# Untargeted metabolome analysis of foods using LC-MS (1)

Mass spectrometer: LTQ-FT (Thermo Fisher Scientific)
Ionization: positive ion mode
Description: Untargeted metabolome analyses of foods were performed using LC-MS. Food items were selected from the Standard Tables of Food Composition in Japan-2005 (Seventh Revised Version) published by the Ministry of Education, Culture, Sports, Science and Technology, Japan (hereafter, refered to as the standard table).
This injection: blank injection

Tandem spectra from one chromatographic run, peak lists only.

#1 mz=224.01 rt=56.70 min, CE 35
<pre>
123.87: I = 0.16
182.71: I = 1.00
207.08: I = 0.88
</pre>

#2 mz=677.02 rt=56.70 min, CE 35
<pre>
415.69: I = 0.13
455.44: I = 0.11
575.46: I = 0.45
607.14: I = 0.18
613.19: I = 0.15
630.74: I = 0.15
659.48: I = 1.00
</pre>

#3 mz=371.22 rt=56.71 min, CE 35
<pre>
129.04: I = 0.05
165.00: I = 0.09
183.04: I = 0.04
233.87: I = 0.05
255.10: I = 0.33
259.22: I = 0.22
283.32: I = 0.08
312.12: I = 0.07
313.26: I = 0.04
325.23: I = 0.08
330.07: I = 0.05
335.24: I = 0.07
353.14: I = 1.00
354.12: I = 0.07
362.34: I = 0.13
</pre>

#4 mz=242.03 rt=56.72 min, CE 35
<pre>
165.06: I = 0.15
200.97: I = 1.00
224.04: I = 0.44
</pre>

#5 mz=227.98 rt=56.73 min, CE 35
<pre>
147.42: I = 0.15
169.24: I = 0.03
186.93: I = 1.00
208.00: I = 0.11
210.22: I = 0.07
</pre>

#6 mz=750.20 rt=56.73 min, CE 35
<pre>
616.95: I = 0.79
731.39: I = 1.00
</pre>

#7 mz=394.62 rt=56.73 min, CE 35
<pre>
197.18: I = 0.26
199.21: I = 0.25
203.12: I = 0.09
221.07: I = 0.20
223.16: I = 0.14
225.07: I = 0.47
281.27: I = 0.22
328.76: I = 0.15
335.81: I = 0.38
375.98: I = 0.44
377.18: I = 1.00
</pre>

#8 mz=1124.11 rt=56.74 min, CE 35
<pre>
855.80: I = 0.38
1035.65: I = 1.00
</pre>

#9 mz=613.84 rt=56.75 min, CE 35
<pre>
417.20: I = 0.33
437.13: I = 0.29
595.39: I = 1.00
</pre>

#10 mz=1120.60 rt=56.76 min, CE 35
<pre>
680.99: I = 1.00
</pre>

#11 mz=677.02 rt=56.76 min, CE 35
<pre>
412.73: I = 1.00
512.41: I = 0.47
546.81: I = 0.18
</pre>

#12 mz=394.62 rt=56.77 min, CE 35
<pre>
148.97: I = 0.45
177.14: I = 0.41
274.83: I = 0.67
293.33: I = 1.00
349.14: I = 0.23
377.12: I = 0.75
</pre>

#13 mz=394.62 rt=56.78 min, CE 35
<pre>
157.07: I = 0.12
175.19: I = 1.00
208.66: I = 0.37
265.14: I = 0.26
340.54: I = 0.25
349.42: I = 0.14
350.80: I = 0.54
371.48: I = 0.31
377.44: I = 0.26
</pre>

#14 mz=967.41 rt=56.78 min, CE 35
<pre>
285.15: I = 1.00
710.11: I = 0.64
</pre>

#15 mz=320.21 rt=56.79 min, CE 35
<pre>
140.89: I = 0.42
146.94: I = 0.14
233.82: I = 0.16
243.13: I = 0.17
244.45: I = 0.26
270.87: I = 0.54
302.22: I = 0.19
305.72: I = 1.00
</pre>

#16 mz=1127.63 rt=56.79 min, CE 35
<pre>
655.14: I = 0.40
1098.89: I = 1.00
</pre>

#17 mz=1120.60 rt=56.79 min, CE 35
<pre>
312.16: I = 0.36
444.75: I = 0.84
449.93: I = 0.56
990.19: I = 1.00
</pre>

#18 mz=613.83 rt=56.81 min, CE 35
<pre>
425.21: I = 1.00
600.87: I = 0.82
</pre>

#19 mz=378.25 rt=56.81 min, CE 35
<pre>
106.13: I = 0.92
115.05: I = 0.87
124.91: I = 0.37
144.96: I = 1.00
288.75: I = 0.33
314.94: I = 1.00
331.80: I = 0.52
352.78: I = 0.45
359.61: I = 0.30
360.34: I = 0.68
361.03: I = 0.68
</pre>

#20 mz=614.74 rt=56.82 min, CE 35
<pre>
229.09: I = 0.08
461.32: I = 1.00
572.19: I = 0.47
578.00: I = 0.21
</pre>

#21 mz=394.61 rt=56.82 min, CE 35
<pre>
170.99: I = 0.15
180.95: I = 0.56
285.07: I = 0.40
375.63: I = 1.00
377.33: I = 0.19
</pre>

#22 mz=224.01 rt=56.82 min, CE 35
<pre>
50.44: I = 0.01
114.04: I = 0.03
163.99: I = 0.02
177.98: I = 0.07
182.91: I = 1.00
200.93: I = 0.08
202.59: I = 0.01
207.12: I = 0.15
208.35: I = 0.02
</pre>

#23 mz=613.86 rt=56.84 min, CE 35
<pre>
277.50: I = 0.23
409.16: I = 0.16
482.18: I = 0.22
517.52: I = 1.00
558.00: I = 0.40
567.35: I = 0.60
578.17: I = 0.16
</pre>

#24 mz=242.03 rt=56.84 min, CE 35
<pre>
142.15: I = 0.10
156.66: I = 0.09
168.02: I = 0.03
172.03: I = 0.06
186.06: I = 0.06
194.93: I = 0.11
200.93: I = 1.00
223.16: I = 0.03
224.28: I = 0.23
</pre>

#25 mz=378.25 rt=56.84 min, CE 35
<pre>
124.87: I = 0.05
143.53: I = 0.06
144.38: I = 0.08
145.06: I = 0.11
151.19: I = 0.05
163.25: I = 0.15
179.03: I = 0.10
185.18: I = 0.05
188.99: I = 0.06
192.88: I = 0.06
195.23: I = 0.07
273.46: I = 0.07
278.18: I = 0.06
282.04: I = 0.07
289.08: I = 0.29
296.89: I = 0.15
311.43: I = 0.06
324.57: I = 0.09
328.55: I = 0.19
337.11: I = 0.14
341.74: I = 0.14
342.60: I = 0.24
343.32: I = 0.24
347.51: I = 0.11
350.09: I = 0.07
354.47: I = 0.08
360.88: I = 1.00
361.61: I = 0.16
</pre>

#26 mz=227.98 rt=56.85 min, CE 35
<pre>
172.15: I = 0.07
186.91: I = 1.00
207.39: I = 0.07
210.14: I = 0.25
212.98: I = 0.11
</pre>

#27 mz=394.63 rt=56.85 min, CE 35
<pre>
141.15: I = 1.00
151.03: I = 0.21
264.99: I = 0.82
333.32: I = 0.64
337.36: I = 0.44
340.99: I = 0.72
345.38: I = 0.89
369.72: I = 0.74
376.80: I = 0.42
377.63: I = 0.66
</pre>

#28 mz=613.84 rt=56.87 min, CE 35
<pre>
335.18: I = 0.83
383.51: I = 0.40
596.13: I = 1.00
599.49: I = 0.46
</pre>

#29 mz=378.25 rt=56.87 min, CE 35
<pre>
216.59: I = 0.21
221.27: I = 0.05
261.30: I = 0.19
273.05: I = 0.17
283.02: I = 0.15
288.72: I = 0.32
300.92: I = 0.11
307.01: I = 0.09
315.13: I = 0.07
329.44: I = 0.07
332.14: I = 0.04
332.80: I = 0.09
337.69: I = 0.10
342.85: I = 0.38
346.87: I = 0.08
360.33: I = 0.10
361.02: I = 1.00
</pre>

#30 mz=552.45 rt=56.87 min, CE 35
<pre>
463.40: I = 1.00
</pre>
